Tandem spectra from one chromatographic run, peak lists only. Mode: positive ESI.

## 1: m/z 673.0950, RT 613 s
mz:117.0869 ab:2
mz:133.0813 ab:2
mz:347.1960 ab:2
mz:405.2274 ab:2
mz:438.2678 ab:2
mz:446.2679 ab:3
mz:446.7755 ab:2
mz:447.2782 ab:3
mz:463.2719 ab:2
mz:475.2953 ab:3
mz:496.3185 ab:2
mz:505.3192 ab:2
mz:670.5582 ab:2
mz:673.0968 ab:100

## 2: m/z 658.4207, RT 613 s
mz:115.0703 ab:2
mz:172.1010 ab:2
mz:175.1256 ab:2
mz:337.1941 ab:2
mz:361.2066 ab:2
mz:409.2499 ab:2
mz:419.2498 ab:2
mz:477.2884 ab:2
mz:505.3170 ab:2
mz:563.3512 ab:2
mz:593.3652 ab:3
mz:621.3905 ab:2
mz:651.4034 ab:2
mz:658.4203 ab:100

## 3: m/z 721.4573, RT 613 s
mz:133.0792 ab:4
mz:157.1117 ab:3
mz:233.1719 ab:3
mz:305.1442 ab:3
mz:409.2576 ab:3
mz:435.2365 ab:3
mz:446.2649 ab:3
mz:482.3002 ab:5
mz:635.3787 ab:3
mz:672.7671 ab:4
mz:673.0929 ab:3
mz:673.7600 ab:4
mz:719.9470 ab:3
mz:721.4561 ab:100

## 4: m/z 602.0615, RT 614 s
mz:117.0852 ab:53
mz:331.1960 ab:41
mz:351.2128 ab:49
mz:380.2347 ab:100
mz:389.2368 ab:93
mz:409.2502 ab:70
mz:438.2696 ab:90
mz:438.7777 ab:44
mz:447.2760 ab:99
mz:467.2944 ab:63
mz:496.8035 ab:95
mz:505.3219 ab:44
mz:525.3306 ab:36
mz:563.3663 ab:37

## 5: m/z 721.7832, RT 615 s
mz:115.0714 ab:2
mz:117.0850 ab:2
mz:361.1997 ab:2
mz:367.2208 ab:2
mz:405.2227 ab:2
mz:417.2554 ab:2
mz:419.2449 ab:2
mz:447.2766 ab:2
mz:453.2644 ab:2
mz:504.3072 ab:2
mz:511.3125 ab:2
mz:672.7518 ab:2
mz:673.4152 ab:2
mz:721.7830 ab:100

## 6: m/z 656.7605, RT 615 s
mz:117.0840 ab:82
mz:331.1982 ab:78
mz:351.2005 ab:98
mz:380.2271 ab:89
mz:389.2331 ab:100
mz:419.2421 ab:66
mz:424.2488 ab:98
mz:424.7525 ab:70
mz:438.2640 ab:67
mz:447.2686 ab:87
mz:453.2716 ab:61
mz:477.2772 ab:95
mz:593.3597 ab:65
mz:621.3870 ab:74

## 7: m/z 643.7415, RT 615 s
mz:157.0946 ab:5
mz:175.1269 ab:4
mz:208.1258 ab:4
mz:233.1660 ab:4
mz:335.1976 ab:4
mz:361.1989 ab:3
mz:380.2220 ab:4
mz:389.2341 ab:7
mz:433.2517 ab:3
mz:547.3226 ab:4
mz:549.3377 ab:3
mz:641.3073 ab:3
mz:641.4205 ab:4
mz:643.7360 ab:100

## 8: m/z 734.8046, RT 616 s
mz:87.0374 ab:46
mz:117.0819 ab:50
mz:157.0967 ab:41
mz:175.1255 ab:59
mz:347.1935 ab:42
mz:373.2168 ab:38
mz:425.2469 ab:45
mz:447.2710 ab:53
mz:541.3226 ab:49
mz:570.3444 ab:56
mz:679.4221 ab:41
mz:731.1133 ab:66
mz:731.4489 ab:100
mz:731.7818 ab:56

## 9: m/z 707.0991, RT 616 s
mz:361.1973 ab:3
mz:375.2092 ab:2
mz:395.2260 ab:3
mz:410.2338 ab:3
mz:417.7402 ab:2
mz:419.2316 ab:3
mz:447.2649 ab:3
mz:482.2792 ab:3
mz:496.2991 ab:2
mz:658.0701 ab:3
mz:658.4142 ab:3
mz:658.7393 ab:3
mz:665.4195 ab:3
mz:707.0986 ab:100

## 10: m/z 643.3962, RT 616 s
mz:106.0566 ab:3
mz:117.0844 ab:3
mz:233.1633 ab:2
mz:389.2206 ab:3
mz:402.2303 ab:5
mz:431.2509 ab:2
mz:433.2518 ab:5
mz:445.2500 ab:3
mz:447.2623 ab:4
mz:460.2744 ab:3
mz:491.2865 ab:3
mz:505.2982 ab:3
mz:518.3199 ab:3
mz:643.3949 ab:100

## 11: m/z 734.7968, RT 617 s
mz:144.0669 ab:59
mz:244.1503 ab:61
mz:389.2299 ab:85
mz:409.2341 ab:86
mz:425.2293 ab:98
mz:438.2601 ab:72
mz:447.2642 ab:64
mz:455.2623 ab:75
mz:467.2779 ab:60
mz:595.3318 ab:67
mz:621.3851 ab:87
mz:731.1052 ab:90
mz:731.4385 ab:77
mz:731.7820 ab:100

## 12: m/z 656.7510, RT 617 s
mz:117.0853 ab:78
mz:186.1074 ab:67
mz:351.2008 ab:63
mz:366.2062 ab:88
mz:371.2177 ab:78
mz:395.2241 ab:89
mz:402.2303 ab:82
mz:433.2543 ab:77
mz:438.2594 ab:65
mz:453.2661 ab:89
mz:511.3023 ab:100
mz:535.3187 ab:74
mz:653.3871 ab:75
mz:654.1472 ab:64

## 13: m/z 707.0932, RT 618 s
mz:157.1122 ab:2
mz:175.1160 ab:2
mz:375.2094 ab:2
mz:438.2523 ab:2
mz:439.2471 ab:2
mz:468.2632 ab:2
mz:489.2852 ab:2
mz:497.2855 ab:2
mz:584.3396 ab:2
mz:623.3518 ab:1
mz:663.8921 ab:2
mz:664.1422 ab:2
mz:681.3879 ab:2
mz:707.0934 ab:100

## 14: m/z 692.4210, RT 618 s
mz:89.0524 ab:4
mz:175.1208 ab:4
mz:190.8874 ab:4
mz:375.2089 ab:3
mz:389.2240 ab:7
mz:417.2343 ab:4
mz:431.2480 ab:6
mz:447.2653 ab:5
mz:467.2670 ab:4
mz:505.3017 ab:4
mz:607.3558 ab:4
mz:643.7213 ab:5
mz:644.3926 ab:4
mz:692.4182 ab:100

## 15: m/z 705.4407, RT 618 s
mz:89.0530 ab:66
mz:115.0662 ab:84
mz:117.0833 ab:86
mz:391.2032 ab:60
mz:438.2470 ab:73
mz:438.7484 ab:58
mz:447.2620 ab:100
mz:468.2631 ab:62
mz:489.2705 ab:67
mz:496.7908 ab:58
mz:526.2991 ab:94
mz:563.3389 ab:58
mz:623.3776 ab:64
mz:679.4185 ab:62

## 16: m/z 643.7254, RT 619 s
mz:313.1755 ab:2
mz:373.2092 ab:2
mz:375.2110 ab:2
mz:389.2195 ab:3
mz:431.2433 ab:2
mz:433.2412 ab:2
mz:460.2627 ab:2
mz:491.2878 ab:3
mz:505.2979 ab:3
mz:563.3343 ab:2
mz:607.3571 ab:3
mz:641.8726 ab:4
mz:642.1277 ab:2
mz:643.7249 ab:100

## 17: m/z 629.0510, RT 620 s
mz:175.1224 ab:3
mz:313.1752 ab:4
mz:331.1859 ab:3
mz:389.2213 ab:4
mz:409.2397 ab:3
mz:438.2477 ab:2
mz:438.7632 ab:2
mz:447.2631 ab:5
mz:495.2870 ab:2
mz:505.2998 ab:3
mz:564.3461 ab:3
mz:603.3788 ab:3
mz:621.3738 ab:3
mz:629.0494 ab:100

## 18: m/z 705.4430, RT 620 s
mz:99.0738 ab:60
mz:352.1890 ab:58
mz:380.2168 ab:62
mz:389.2213 ab:80
mz:391.2014 ab:77
mz:409.2387 ab:75
mz:410.2287 ab:73
mz:447.2611 ab:100
mz:497.2867 ab:66
mz:505.3020 ab:58
mz:563.3334 ab:79
mz:583.3484 ab:61
mz:702.0822 ab:96
mz:702.4199 ab:59

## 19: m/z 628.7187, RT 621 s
mz:117.0833 ab:3
mz:158.9526 ab:2
mz:331.1826 ab:2
mz:380.2199 ab:2
mz:388.2226 ab:2
mz:389.2216 ab:4
mz:417.2436 ab:2
mz:438.2647 ab:4
mz:447.2663 ab:4
mz:467.2738 ab:2
mz:505.3063 ab:3
mz:563.3370 ab:2
mz:621.3778 ab:3
mz:628.7181 ab:100

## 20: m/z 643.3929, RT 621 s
mz:373.2119 ab:2
mz:375.2179 ab:2
mz:389.2294 ab:2
mz:400.7356 ab:2
mz:433.2444 ab:3
mz:447.2605 ab:3
mz:460.2678 ab:3
mz:505.3014 ab:2
mz:534.3062 ab:2
mz:607.3600 ab:2
mz:621.3792 ab:2
mz:622.3824 ab:2
mz:641.8792 ab:8
mz:643.3922 ab:100

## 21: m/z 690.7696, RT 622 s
mz:117.0838 ab:80
mz:157.0943 ab:65
mz:175.1250 ab:71
mz:351.2025 ab:57
mz:359.2025 ab:55
mz:389.2277 ab:100
mz:405.2188 ab:57
mz:446.2580 ab:56
mz:447.2651 ab:87
mz:489.2837 ab:85
mz:491.2885 ab:59
mz:505.3010 ab:55
mz:563.3340 ab:74
mz:643.3972 ab:69

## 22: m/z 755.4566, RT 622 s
mz:133.0766 ab:3
mz:173.0870 ab:3
mz:409.2328 ab:3
mz:454.2565 ab:4
mz:482.2801 ab:3
mz:702.0908 ab:4
mz:706.7587 ab:10
mz:707.0978 ab:9
mz:707.4329 ab:3
mz:707.7679 ab:7
mz:711.9218 ab:4
mz:753.4459 ab:5
mz:753.4560 ab:3
mz:755.4575 ab:100

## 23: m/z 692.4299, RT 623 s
mz:117.0839 ab:2
mz:371.2244 ab:2
mz:388.2248 ab:2
mz:389.2326 ab:2
mz:409.2467 ab:1
mz:446.2634 ab:2
mz:447.2687 ab:2
mz:475.2778 ab:1
mz:505.3056 ab:2
mz:533.3157 ab:2
mz:563.3477 ab:3
mz:579.3413 ab:2
mz:637.3724 ab:1
mz:692.4297 ab:100

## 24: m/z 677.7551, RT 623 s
mz:87.0392 ab:3
mz:108.0815 ab:2
mz:115.0682 ab:3
mz:157.1149 ab:2
mz:205.1311 ab:2
mz:313.1831 ab:3
mz:409.2454 ab:3
mz:447.2692 ab:3
mz:482.2863 ab:3
mz:505.3040 ab:2
mz:621.3999 ab:2
mz:629.3851 ab:3
mz:675.4072 ab:2
mz:677.7543 ab:100

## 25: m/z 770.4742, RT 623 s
mz:99.0743 ab:3
mz:144.0707 ab:3
mz:157.1164 ab:3
mz:389.2266 ab:3
mz:418.2230 ab:3
mz:461.2706 ab:4
mz:467.7834 ab:3
mz:476.2725 ab:3
mz:505.2980 ab:4
mz:505.7918 ab:4
mz:679.4133 ab:3
mz:724.4296 ab:2
mz:737.4509 ab:2
mz:770.4745 ab:100

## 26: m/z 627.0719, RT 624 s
mz:175.1233 ab:53
mz:273.1545 ab:37
mz:313.1834 ab:46
mz:331.1935 ab:62
mz:380.2193 ab:40
mz:380.7236 ab:36
mz:389.2329 ab:74
mz:409.2442 ab:59
mz:438.2633 ab:48
mz:438.7639 ab:34
mz:447.2691 ab:100
mz:505.3041 ab:88
mz:563.3421 ab:77
mz:621.3831 ab:62

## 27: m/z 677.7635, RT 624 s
mz:115.0692 ab:1
mz:157.1131 ab:2
mz:186.1159 ab:2
mz:313.1873 ab:2
mz:351.7159 ab:1
mz:380.2263 ab:1
mz:389.2330 ab:2
mz:395.2391 ab:2
mz:424.2570 ab:2
mz:447.2751 ab:1
mz:540.3339 ab:2
mz:629.3969 ab:1
mz:675.3997 ab:2
mz:677.7634 ab:100

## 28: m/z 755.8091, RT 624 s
mz:115.0702 ab:2
mz:186.1177 ab:3
mz:347.1952 ab:3
mz:409.7514 ab:2
mz:424.2601 ab:2
mz:433.2628 ab:2
mz:445.2630 ab:3
mz:483.2870 ab:3
mz:496.8144 ab:3
mz:512.2963 ab:3
mz:707.1094 ab:3
mz:707.4413 ab:3
mz:711.4081 ab:3
mz:755.8074 ab:100

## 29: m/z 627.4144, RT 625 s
mz:117.0838 ab:38
mz:331.1909 ab:69
mz:371.2250 ab:48
mz:380.2265 ab:41
mz:389.2355 ab:88
mz:409.2528 ab:63
mz:438.2671 ab:36
mz:447.2744 ab:100
mz:467.2902 ab:41
mz:467.7932 ab:67
mz:496.8086 ab:37
mz:505.3120 ab:66
mz:563.3495 ab:78
mz:621.3920 ab:64

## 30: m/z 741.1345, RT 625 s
mz:175.1252 ab:4
mz:373.2218 ab:3
mz:447.2750 ab:3
mz:504.3094 ab:3
mz:505.3127 ab:4
mz:517.3121 ab:3
mz:679.4180 ab:3
mz:692.1050 ab:4
mz:692.4335 ab:5
mz:692.7692 ab:5
mz:693.1133 ab:3
mz:693.4425 ab:4
mz:736.1761 ab:3
mz:741.1342 ab:100

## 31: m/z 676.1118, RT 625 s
mz:117.0846 ab:79
mz:313.1808 ab:58
mz:389.2401 ab:57
mz:419.2427 ab:52
mz:438.2662 ab:52
mz:438.7765 ab:50
mz:447.2764 ab:100
mz:477.2853 ab:71
mz:482.2930 ab:89
mz:505.3137 ab:47
mz:506.3245 ab:56
mz:535.3199 ab:59
mz:628.7330 ab:63
mz:629.0674 ab:66

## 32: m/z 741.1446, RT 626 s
mz:191.1250 ab:3
mz:233.1705 ab:2
mz:395.2407 ab:2
mz:402.7403 ab:2
mz:409.2537 ab:2
mz:447.2748 ab:3
mz:497.2987 ab:2
mz:519.3195 ab:2
mz:519.8160 ab:3
mz:533.3265 ab:2
mz:621.4100 ab:2
mz:679.4366 ab:2
mz:692.4477 ab:2
mz:741.1431 ab:100

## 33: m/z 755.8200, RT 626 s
mz:87.0406 ab:2
mz:99.0780 ab:2
mz:117.0877 ab:3
mz:175.1316 ab:2
mz:389.2362 ab:3
mz:396.2327 ab:2
mz:417.2585 ab:3
mz:447.2805 ab:4
mz:454.2657 ab:3
mz:491.2990 ab:2
mz:505.3191 ab:2
mz:550.3502 ab:2
mz:737.4850 ab:3
mz:755.8209 ab:100

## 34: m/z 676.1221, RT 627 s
mz:172.1023 ab:61
mz:337.1976 ab:58
mz:389.2404 ab:86
mz:395.2430 ab:45
mz:419.2494 ab:48
mz:424.2558 ab:70
mz:431.2656 ab:52
mz:438.2747 ab:51
mz:453.2795 ab:100
mz:467.2953 ab:48
mz:477.2886 ab:41
mz:505.3151 ab:40
mz:621.4036 ab:62
mz:628.7460 ab:42

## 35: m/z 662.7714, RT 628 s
mz:108.0847 ab:3
mz:117.0907 ab:3
mz:186.1205 ab:5
mz:313.1976 ab:2
mz:375.2299 ab:3
mz:380.2403 ab:3
mz:402.2508 ab:3
mz:402.7519 ab:3
mz:431.2753 ab:3
mz:447.2865 ab:3
mz:460.2999 ab:3
mz:505.3222 ab:3
mz:549.3521 ab:3
mz:662.7695 ab:100

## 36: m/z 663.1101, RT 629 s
mz:117.0882 ab:2
mz:186.1212 ab:3
mz:373.2377 ab:2
mz:389.2466 ab:2
mz:402.2541 ab:2
mz:433.2686 ab:3
mz:447.2830 ab:3
mz:460.2969 ab:3
mz:489.3102 ab:2
mz:518.3311 ab:2
mz:525.3411 ab:2
mz:549.3579 ab:2
mz:563.3683 ab:2
mz:663.1093 ab:100

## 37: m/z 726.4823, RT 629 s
mz:117.0899 ab:2
mz:133.0877 ab:2
mz:157.1203 ab:2
mz:233.1646 ab:2
mz:381.2364 ab:2
mz:417.2498 ab:3
mz:439.2754 ab:2
mz:447.2941 ab:2
mz:468.2970 ab:2
mz:475.2904 ab:2
mz:505.3237 ab:2
mz:526.3381 ab:2
mz:677.7766 ab:2
mz:726.4817 ab:100

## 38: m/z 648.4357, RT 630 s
mz:117.0888 ab:8
mz:233.1761 ab:6
mz:313.2011 ab:7
mz:331.2078 ab:4
mz:380.2408 ab:5
mz:389.2471 ab:5
mz:409.2618 ab:5
mz:438.2766 ab:5
mz:448.2893 ab:8
mz:503.3160 ab:6
mz:505.3320 ab:5
mz:555.3744 ab:4
mz:621.4156 ab:7
mz:648.4321 ab:100

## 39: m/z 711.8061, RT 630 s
mz:99.0813 ab:2
mz:165.0949 ab:4
mz:186.1172 ab:2
mz:313.1953 ab:3
mz:389.2421 ab:2
mz:395.2459 ab:2
mz:402.2535 ab:2
mz:417.7519 ab:4
mz:475.8012 ab:2
mz:663.1083 ab:4
mz:663.4403 ab:4
mz:679.4479 ab:3
mz:708.7926 ab:3
mz:711.8064 ab:100

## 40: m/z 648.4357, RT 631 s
mz:117.0890 ab:3
mz:186.1238 ab:3
mz:206.1381 ab:4
mz:409.2693 ab:3
mz:437.2641 ab:3
mz:438.7784 ab:4
mz:447.2866 ab:4
mz:467.3005 ab:3
mz:467.8072 ab:5
mz:496.3286 ab:3
mz:505.3304 ab:6
mz:564.3738 ab:5
mz:646.4445 ab:3
mz:648.4351 ab:100

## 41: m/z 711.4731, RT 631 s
mz:115.0754 ab:4
mz:347.2021 ab:4
mz:380.2438 ab:4
mz:389.2484 ab:4
mz:446.2800 ab:4
mz:446.7819 ab:3
mz:460.2953 ab:6
mz:467.3273 ab:3
mz:475.3127 ab:3
mz:663.1129 ab:7
mz:663.4404 ab:6
mz:667.9401 ab:3
mz:678.4299 ab:3
mz:711.4741 ab:100

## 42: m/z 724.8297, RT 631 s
mz:175.1317 ab:51
mz:177.1107 ab:50
mz:381.2307 ab:43
mz:381.7255 ab:48
mz:389.2495 ab:63
mz:409.2603 ab:100
mz:410.2562 ab:58
mz:438.2819 ab:74
mz:439.2757 ab:53
mz:447.2886 ab:59
mz:449.2650 ab:48
mz:496.3142 ab:66
mz:505.3316 ab:46
mz:679.4482 ab:44

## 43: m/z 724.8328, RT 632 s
mz:117.0905 ab:56
mz:352.2157 ab:55
mz:380.2455 ab:58
mz:438.2821 ab:55
mz:439.2784 ab:59
mz:439.7811 ab:61
mz:447.2905 ab:100
mz:453.2881 ab:57
mz:505.3325 ab:56
mz:584.3852 ab:54
mz:621.4112 ab:58
mz:721.4730 ab:91
mz:721.6038 ab:72
mz:721.8201 ab:71

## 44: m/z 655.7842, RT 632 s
mz:344.2094 ab:56
mz:389.2493 ab:56
mz:409.2611 ab:72
mz:419.2538 ab:61
mz:431.2735 ab:100
mz:447.2913 ab:91
mz:467.2988 ab:78
mz:468.3186 ab:62
mz:491.3068 ab:56
mz:505.3324 ab:51
mz:518.3414 ab:57
mz:525.3483 ab:59
mz:525.8481 ab:56
mz:549.3583 ab:54

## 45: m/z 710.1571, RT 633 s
mz:115.0736 ab:61
mz:117.0905 ab:80
mz:344.2098 ab:65
mz:373.2295 ab:72
mz:389.2463 ab:93
mz:438.2827 ab:91
mz:446.2820 ab:92
mz:447.2943 ab:60
mz:475.3009 ab:73
mz:637.4077 ab:66
mz:662.7697 ab:100
mz:663.1068 ab:83
mz:663.4497 ab:84
mz:679.4564 ab:72

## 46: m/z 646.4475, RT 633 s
mz:117.0893 ab:44
mz:175.1327 ab:55
mz:313.1956 ab:49
mz:380.2429 ab:50
mz:389.2487 ab:54
mz:409.2657 ab:77
mz:429.2849 ab:43
mz:438.2834 ab:54
mz:447.2926 ab:79
mz:467.3063 ab:100
mz:496.3243 ab:82
mz:505.3316 ab:64
mz:563.3737 ab:94
mz:621.4133 ab:67

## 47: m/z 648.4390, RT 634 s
mz:117.0881 ab:2
mz:380.2440 ab:1
mz:389.2502 ab:1
mz:409.2650 ab:2
mz:409.7685 ab:2
mz:447.2920 ab:3
mz:496.3274 ab:3
mz:496.8350 ab:1
mz:505.3286 ab:2
mz:554.8718 ab:1
mz:563.3778 ab:3
mz:645.6660 ab:4
mz:645.9260 ab:2
mz:648.4385 ab:100

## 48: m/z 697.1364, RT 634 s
mz:117.0897 ab:4
mz:157.1219 ab:3
mz:175.1302 ab:2
mz:186.1240 ab:3
mz:244.1658 ab:3
mz:389.2493 ab:3
mz:424.2687 ab:5
mz:504.3254 ab:3
mz:563.3873 ab:2
mz:648.4352 ab:3
mz:648.7733 ab:5
mz:649.1098 ab:4
mz:656.4265 ab:3
mz:697.1372 ab:100

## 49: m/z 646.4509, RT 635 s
mz:117.0910 ab:35
mz:233.1757 ab:33
mz:380.2437 ab:34
mz:389.2491 ab:65
mz:409.2649 ab:63
mz:438.2845 ab:47
mz:438.7929 ab:38
mz:447.2902 ab:100
mz:467.3017 ab:64
mz:496.3273 ab:63
mz:505.3321 ab:97
mz:561.3577 ab:33
mz:563.3808 ab:67
mz:621.4158 ab:55

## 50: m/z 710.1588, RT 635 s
mz:99.0801 ab:74
mz:347.2080 ab:79
mz:389.2496 ab:79
mz:405.2408 ab:69
mz:409.2669 ab:67
mz:409.7608 ab:64
mz:417.2568 ab:100
mz:431.2797 ab:73
mz:475.3023 ab:67
mz:504.3290 ab:70
mz:521.3259 ab:59
mz:540.3518 ab:65
mz:663.1175 ab:89
mz:663.7880 ab:67

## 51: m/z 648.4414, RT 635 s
mz:117.0884 ab:2
mz:380.2445 ab:3
mz:389.2525 ab:2
mz:409.2667 ab:2
mz:438.2848 ab:2
mz:447.2939 ab:2
mz:496.3277 ab:1
mz:505.3352 ab:2
mz:563.3706 ab:3
mz:621.4212 ab:2
mz:645.6742 ab:5
mz:645.9222 ab:4
mz:646.1788 ab:2
mz:648.4409 ab:100

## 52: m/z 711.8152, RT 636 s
mz:115.0763 ab:1
mz:175.1316 ab:1
mz:359.7253 ab:1
mz:380.2442 ab:1
mz:388.2406 ab:1
mz:409.2631 ab:1
mz:437.2786 ab:1
mz:438.2828 ab:1
mz:447.2891 ab:1
mz:448.2905 ab:1
mz:475.3031 ab:2
mz:505.3346 ab:1
mz:533.8498 ab:1
mz:711.8133 ab:100

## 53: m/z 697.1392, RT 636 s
mz:233.1747 ab:2
mz:371.2429 ab:2
mz:389.2493 ab:2
mz:409.2614 ab:2
mz:419.2615 ab:2
mz:424.2717 ab:2
mz:438.2876 ab:2
mz:447.2935 ab:2
mz:482.3121 ab:3
mz:482.8164 ab:2
mz:505.3282 ab:2
mz:648.7781 ab:2
mz:657.4394 ab:2
mz:697.1389 ab:100

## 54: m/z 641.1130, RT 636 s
mz:175.1337 ab:54
mz:233.1734 ab:64
mz:313.2005 ab:53
mz:331.2102 ab:48
mz:351.2235 ab:42
mz:380.2461 ab:70
mz:389.2492 ab:72
mz:409.2689 ab:79
mz:438.2856 ab:100
mz:438.7861 ab:44
mz:447.2904 ab:66
mz:467.3097 ab:74
mz:467.8103 ab:76
mz:496.3293 ab:60

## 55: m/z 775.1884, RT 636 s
mz:158.9655 ab:4
mz:233.1723 ab:4
mz:329.1957 ab:5
mz:380.2591 ab:5
mz:447.2974 ab:4
mz:490.3020 ab:4
mz:570.3547 ab:4
mz:648.4316 ab:4
mz:685.9695 ab:4
mz:697.1258 ab:6
mz:726.1526 ab:6
mz:726.4943 ab:6
mz:773.5260 ab:4
mz:775.1886 ab:100

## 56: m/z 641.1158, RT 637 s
mz:175.1340 ab:54
mz:313.2008 ab:93
mz:351.2256 ab:74
mz:380.2464 ab:87
mz:389.2533 ab:88
mz:409.2672 ab:77
mz:409.7723 ab:70
mz:438.2906 ab:97
mz:438.7927 ab:71
mz:447.2925 ab:99
mz:467.3088 ab:100
mz:467.8139 ab:53
mz:496.3265 ab:91
mz:503.3289 ab:50

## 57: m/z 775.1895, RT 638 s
mz:115.0734 ab:2
mz:331.2051 ab:4
mz:405.2469 ab:3
mz:409.2686 ab:3
mz:477.3025 ab:3
mz:480.2933 ab:3
mz:505.3425 ab:3
mz:620.4061 ab:3
mz:648.4368 ab:3
mz:726.1514 ab:3
mz:726.4902 ab:3
mz:726.8237 ab:5
mz:765.0078 ab:2
mz:775.1902 ab:100

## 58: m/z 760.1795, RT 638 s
mz:115.0755 ab:4
mz:133.0872 ab:4
mz:175.1320 ab:4
mz:389.2529 ab:4
mz:467.3148 ab:4
mz:563.3776 ab:4
mz:696.8145 ab:4
mz:697.1476 ab:4
mz:711.4742 ab:6
mz:711.8162 ab:8
mz:712.1446 ab:4
mz:712.4767 ab:5
mz:756.4871 ab:4
mz:760.1811 ab:100

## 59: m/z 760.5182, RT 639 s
mz:319.1760 ab:2
mz:337.2156 ab:3
mz:374.7318 ab:3
mz:377.2094 ab:3
mz:409.2709 ab:2
mz:439.2800 ab:3
mz:447.2896 ab:3
mz:491.3126 ab:2
mz:577.3810 ab:3
mz:697.4883 ab:3
mz:711.8177 ab:9
mz:742.4924 ab:3
mz:757.2887 ab:2
mz:760.5175 ab:100

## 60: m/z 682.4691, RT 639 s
mz:99.0803 ab:3
mz:137.1052 ab:5
mz:175.1346 ab:3
mz:344.2159 ab:4
mz:371.2462 ab:4
mz:380.2425 ab:4
mz:389.2449 ab:5
mz:409.7754 ab:4
mz:431.2805 ab:6
mz:460.3095 ab:5
mz:547.3854 ab:4
mz:663.1220 ab:3
mz:679.4646 ab:5
mz:682.4679 ab:100

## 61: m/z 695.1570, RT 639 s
mz:190.9030 ab:57
mz:331.2153 ab:57
mz:351.2241 ab:67
mz:409.2670 ab:69
mz:424.2712 ab:100
mz:477.3061 ab:88
mz:482.8246 ab:71
mz:593.3806 ab:55
mz:648.1066 ab:75
mz:648.4467 ab:80
mz:648.7791 ab:68
mz:692.9621 ab:81
mz:693.2155 ab:62
mz:693.4579 ab:95

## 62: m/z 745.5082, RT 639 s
mz:117.0914 ab:5
mz:165.1106 ab:4
mz:233.1730 ab:4
mz:419.2658 ab:5
mz:468.2979 ab:4
mz:497.3122 ab:6
mz:526.8481 ab:4
mz:554.3541 ab:4
mz:696.8046 ab:9
mz:696.8125 ab:10
mz:697.1445 ab:16
mz:697.4738 ab:14
mz:704.4510 ab:4
mz:745.5084 ab:100

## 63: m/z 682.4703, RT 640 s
mz:117.0917 ab:3
mz:244.1732 ab:2
mz:375.2325 ab:2
mz:402.7690 ab:2
mz:409.2688 ab:2
mz:460.3102 ab:3
mz:467.3066 ab:2
mz:489.3283 ab:4
mz:564.3900 ab:2
mz:607.4006 ab:2
mz:641.9553 ab:2
mz:662.4526 ab:2
mz:665.4516 ab:3
mz:682.4715 ab:100

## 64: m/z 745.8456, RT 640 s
mz:175.1293 ab:2
mz:381.2411 ab:3
mz:447.2949 ab:3
mz:453.2946 ab:4
mz:505.3344 ab:3
mz:682.4536 ab:2
mz:696.8157 ab:3
mz:697.1459 ab:4
mz:697.4771 ab:4
mz:697.8102 ab:2
mz:704.2285 ab:2
mz:704.7124 ab:3
mz:744.3276 ab:2
mz:745.8453 ab:100

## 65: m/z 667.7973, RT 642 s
mz:117.0919 ab:10
mz:175.1316 ab:4
mz:284.8217 ab:4
mz:389.2572 ab:6
mz:409.2609 ab:4
mz:409.7772 ab:4
mz:438.2950 ab:5
mz:439.3095 ab:4
mz:467.3054 ab:4
mz:564.3839 ab:4
mz:621.4193 ab:7
mz:648.1177 ab:5
mz:649.4536 ab:4
mz:667.7959 ab:100

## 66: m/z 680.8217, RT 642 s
mz:344.2286 ab:58
mz:373.2411 ab:91
mz:380.2489 ab:85
mz:402.2654 ab:73
mz:409.7675 ab:75
mz:431.2846 ab:69
mz:438.2911 ab:100
mz:447.2934 ab:70
mz:467.3122 ab:84
mz:467.8118 ab:56
mz:489.3298 ab:65
mz:489.8338 ab:58
mz:496.3322 ab:55
mz:518.8522 ab:64

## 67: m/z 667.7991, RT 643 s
mz:87.0418 ab:2
mz:313.1996 ab:2
mz:380.2528 ab:2
mz:409.2734 ab:3
mz:409.7779 ab:2
mz:429.2875 ab:2
mz:447.2995 ab:5
mz:467.3137 ab:2
mz:505.3483 ab:3
mz:563.3827 ab:2
mz:619.4023 ab:2
mz:621.4288 ab:3
mz:622.4468 ab:2
mz:667.7984 ab:100

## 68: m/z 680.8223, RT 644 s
mz:117.0923 ab:67
mz:175.1356 ab:57
mz:375.2389 ab:67
mz:380.2468 ab:62
mz:402.2656 ab:100
mz:429.2891 ab:52
mz:431.2863 ab:94
mz:460.3025 ab:53
mz:467.3219 ab:63
mz:489.3262 ab:60
mz:505.3443 ab:57
mz:549.3723 ab:52
mz:622.4407 ab:75
mz:665.4506 ab:85

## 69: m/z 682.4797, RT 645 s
mz:331.2209 ab:2
mz:375.2511 ab:2
mz:389.2571 ab:3
mz:402.2646 ab:3
mz:402.7757 ab:2
mz:409.7814 ab:2
mz:431.2959 ab:2
mz:433.2953 ab:2
mz:503.3342 ab:2
mz:563.3943 ab:3
mz:583.8936 ab:2
mz:607.4114 ab:1
mz:665.4561 ab:3
mz:682.4808 ab:100

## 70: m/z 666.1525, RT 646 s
mz:117.0950 ab:42
mz:186.1290 ab:41
mz:313.2048 ab:48
mz:351.2298 ab:45
mz:380.2542 ab:86
mz:380.7563 ab:39
mz:389.2627 ab:65
mz:409.2788 ab:60
mz:447.3038 ab:100
mz:467.3154 ab:51
mz:496.3418 ab:43
mz:505.3441 ab:83
mz:563.3840 ab:68
mz:621.4420 ab:63

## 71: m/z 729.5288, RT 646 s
mz:380.2523 ab:29
mz:389.2535 ab:26
mz:417.2814 ab:40
mz:419.2689 ab:29
mz:438.3030 ab:32
mz:447.3040 ab:33
mz:475.3129 ab:63
mz:521.3437 ab:31
mz:533.8641 ab:28
mz:562.8869 ab:28
mz:682.1511 ab:100
mz:682.4810 ab:91
mz:682.8087 ab:32
mz:683.1503 ab:49

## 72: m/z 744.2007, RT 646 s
mz:331.2167 ab:45
mz:342.2287 ab:39
mz:381.2461 ab:35
mz:409.2836 ab:66
mz:410.2682 ab:37
mz:438.2881 ab:46
mz:438.3143 ab:37
mz:439.2854 ab:49
mz:468.3023 ab:52
mz:696.8171 ab:37
mz:697.8161 ab:37
mz:740.5175 ab:66
mz:740.8465 ab:52
mz:741.1802 ab:100

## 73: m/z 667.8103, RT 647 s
mz:117.0940 ab:2
mz:313.2099 ab:2
mz:351.2319 ab:2
mz:380.2592 ab:2
mz:389.2613 ab:4
mz:409.2808 ab:2
mz:438.8041 ab:2
mz:447.3064 ab:4
mz:467.3181 ab:2
mz:496.3458 ab:2
mz:505.3511 ab:2
mz:621.4403 ab:2
mz:622.4490 ab:2
mz:667.8102 ab:100

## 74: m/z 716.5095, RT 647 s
mz:99.0828 ab:3
mz:343.2324 ab:3
mz:419.2769 ab:2
mz:453.3092 ab:2
mz:467.3156 ab:3
mz:482.3273 ab:3
mz:496.3444 ab:4
mz:651.4462 ab:3
mz:666.4752 ab:2
mz:667.4766 ab:9
mz:667.8115 ab:8
mz:668.1401 ab:6
mz:668.4829 ab:3
mz:716.5081 ab:100

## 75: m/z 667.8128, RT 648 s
mz:117.0948 ab:1
mz:371.2497 ab:1
mz:389.2663 ab:2
mz:409.2794 ab:1
mz:438.3047 ab:2
mz:447.3108 ab:1
mz:448.3126 ab:1
mz:467.3216 ab:2
mz:467.8249 ab:1
mz:496.3477 ab:1
mz:505.3521 ab:2
mz:563.3972 ab:1
mz:621.4400 ab:1
mz:667.8136 ab:100

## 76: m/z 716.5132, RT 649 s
mz:115.0816 ab:2
mz:380.2650 ab:2
mz:395.2639 ab:2
mz:438.3065 ab:3
mz:467.3312 ab:2
mz:482.3392 ab:2
mz:525.3725 ab:3
mz:667.4807 ab:3
mz:667.8224 ab:3
mz:668.1435 ab:5
mz:668.4750 ab:3
mz:668.8043 ab:3
mz:669.1479 ab:2
mz:716.5125 ab:100

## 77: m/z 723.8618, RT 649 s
mz:133.0903 ab:14
mz:380.7669 ab:14
mz:388.2578 ab:21
mz:389.2672 ab:18
mz:395.2630 ab:16
mz:417.2820 ab:25
mz:446.3039 ab:20
mz:562.3806 ab:18
mz:667.4808 ab:88
mz:667.8087 ab:100
mz:668.1474 ab:64
mz:668.4736 ab:26
mz:682.4687 ab:21
mz:701.8280 ab:15

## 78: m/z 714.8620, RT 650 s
mz:235.1737 ab:21
mz:361.2338 ab:24
mz:424.2871 ab:21
mz:453.3076 ab:31
mz:453.8121 ab:21
mz:482.3330 ab:33
mz:511.3524 ab:25
mz:525.3726 ab:26
mz:569.4044 ab:24
mz:593.4067 ab:29
mz:667.4755 ab:100
mz:667.8125 ab:81
mz:668.1469 ab:56
mz:711.4505 ab:21

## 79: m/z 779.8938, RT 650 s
mz:115.0854 ab:5
mz:373.2546 ab:5
mz:377.2400 ab:4
mz:431.2986 ab:5
mz:446.8050 ab:4
mz:447.3027 ab:5
mz:534.3644 ab:4
mz:606.9203 ab:4
mz:716.1851 ab:5
mz:730.8530 ab:9
mz:731.1888 ab:17
mz:731.5229 ab:6
mz:731.8460 ab:6
mz:779.8893 ab:100

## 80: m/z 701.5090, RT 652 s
mz:81.0775 ab:4
mz:150.1007 ab:4
mz:157.1259 ab:6
mz:158.9716 ab:4
mz:233.1868 ab:5
mz:301.2259 ab:4
mz:311.8437 ab:4
mz:461.3354 ab:4
mz:489.3525 ab:5
mz:518.8727 ab:7
mz:563.3973 ab:6
mz:659.9686 ab:5
mz:680.4974 ab:5
mz:701.5096 ab:100

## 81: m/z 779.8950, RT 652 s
mz:186.1345 ab:6
mz:302.2123 ab:4
mz:409.2806 ab:5
mz:432.2887 ab:6
mz:453.3188 ab:5
mz:505.3627 ab:5
mz:607.4359 ab:4
mz:667.8229 ab:5
mz:714.5162 ab:4
mz:716.5341 ab:4
mz:725.4902 ab:6
mz:730.8641 ab:6
mz:731.1928 ab:10
mz:779.8964 ab:100

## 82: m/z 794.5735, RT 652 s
mz:115.0784 ab:6
mz:158.9752 ab:6
mz:233.1841 ab:8
mz:363.2133 ab:9
mz:374.2385 ab:10
mz:403.2700 ab:7
mz:409.7875 ab:9
mz:461.3198 ab:7
mz:503.3553 ab:7
mz:701.8448 ab:10
mz:716.1962 ab:15
mz:745.8786 ab:13
mz:750.1972 ab:7
mz:794.5691 ab:100

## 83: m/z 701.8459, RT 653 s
mz:157.1250 ab:2
mz:158.9679 ab:4
mz:186.1336 ab:3
mz:373.2536 ab:3
mz:409.2931 ab:5
mz:431.3024 ab:2
mz:460.3172 ab:4
mz:467.3320 ab:4
mz:473.3201 ab:2
mz:487.3362 ab:2
mz:489.3507 ab:2
mz:563.4102 ab:3
mz:679.4856 ab:2
mz:701.8461 ab:100

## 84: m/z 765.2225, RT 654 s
mz:117.0985 ab:7
mz:158.9784 ab:5
mz:187.1206 ab:5
mz:482.8395 ab:5
mz:497.3456 ab:7
mz:511.8718 ab:6
mz:642.4587 ab:6
mz:667.8029 ab:7
mz:716.1981 ab:6
mz:716.5190 ab:12
mz:716.8575 ab:13
mz:717.2056 ab:7
mz:717.5132 ab:6
mz:765.2217 ab:100

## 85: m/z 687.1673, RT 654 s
mz:380.2629 ab:13
mz:389.2605 ab:9
mz:408.2712 ab:7
mz:447.3147 ab:13
mz:467.3347 ab:8
mz:545.3915 ab:7
mz:554.8976 ab:7
mz:555.4035 ab:8
mz:667.4767 ab:17
mz:667.8247 ab:9
mz:668.1525 ab:11
mz:679.5004 ab:7
mz:685.4911 ab:9
mz:687.1701 ab:100

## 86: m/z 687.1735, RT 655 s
mz:115.0825 ab:6
mz:157.1337 ab:4
mz:313.2150 ab:7
mz:331.2291 ab:4
mz:389.2730 ab:7
mz:409.2910 ab:5
mz:409.7886 ab:5
mz:438.8031 ab:5
mz:496.3507 ab:6
mz:505.3613 ab:8
mz:667.4883 ab:4
mz:667.8282 ab:6
mz:685.4979 ab:4
mz:687.1733 ab:100

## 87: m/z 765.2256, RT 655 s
mz:333.2032 ab:5
mz:335.2282 ab:4
mz:380.2627 ab:4
mz:409.2914 ab:5
mz:409.7863 ab:4
mz:447.3156 ab:4
mz:526.3592 ab:6
mz:555.3833 ab:6
mz:668.1648 ab:4
mz:701.5181 ab:4
mz:716.1945 ab:5
mz:716.5242 ab:5
mz:717.1748 ab:4
mz:765.2233 ab:100

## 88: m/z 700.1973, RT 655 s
mz:115.0804 ab:34
mz:186.1329 ab:49
mz:322.2223 ab:32
mz:389.2732 ab:42
mz:402.2776 ab:36
mz:409.7882 ab:37
mz:433.2995 ab:100
mz:460.3181 ab:41
mz:496.8624 ab:42
mz:506.3663 ab:33
mz:518.3646 ab:34
mz:679.4978 ab:43
mz:682.7200 ab:34
mz:697.0115 ab:61

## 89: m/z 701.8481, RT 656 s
mz:175.1421 ab:1
mz:331.2233 ab:1
mz:351.2430 ab:1
mz:409.2858 ab:1
mz:431.3008 ab:1
mz:433.2985 ab:1
mz:438.3152 ab:2
mz:447.3160 ab:1
mz:460.3281 ab:1
mz:467.3335 ab:1
mz:489.3429 ab:1
mz:505.3657 ab:1
mz:563.4086 ab:1
mz:701.8484 ab:100

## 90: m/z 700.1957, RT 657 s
mz:351.2403 ab:65
mz:373.2661 ab:54
mz:380.2624 ab:56
mz:389.2749 ab:62
mz:402.2805 ab:59
mz:409.2864 ab:100
mz:438.3083 ab:78
mz:460.3231 ab:50
mz:489.3405 ab:62
mz:549.3892 ab:55
mz:679.4991 ab:68
mz:696.7462 ab:62
mz:697.0065 ab:86
mz:697.2368 ab:64

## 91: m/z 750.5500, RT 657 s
mz:157.1319 ab:8
mz:375.2554 ab:5
mz:431.8060 ab:5
mz:504.3546 ab:4
mz:504.8457 ab:4
mz:533.3859 ab:8
mz:701.5054 ab:13
mz:701.8462 ab:12
mz:702.1892 ab:5
mz:702.5156 ab:6
mz:702.8562 ab:4
mz:703.1818 ab:4
mz:730.8743 ab:7
mz:750.5499 ab:100

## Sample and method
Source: Mus musculus
MS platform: maXis
Treatment: HMO in drinking water
Time: day of treatment: d5
Material: feces
Method: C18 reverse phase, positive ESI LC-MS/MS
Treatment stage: Treatment
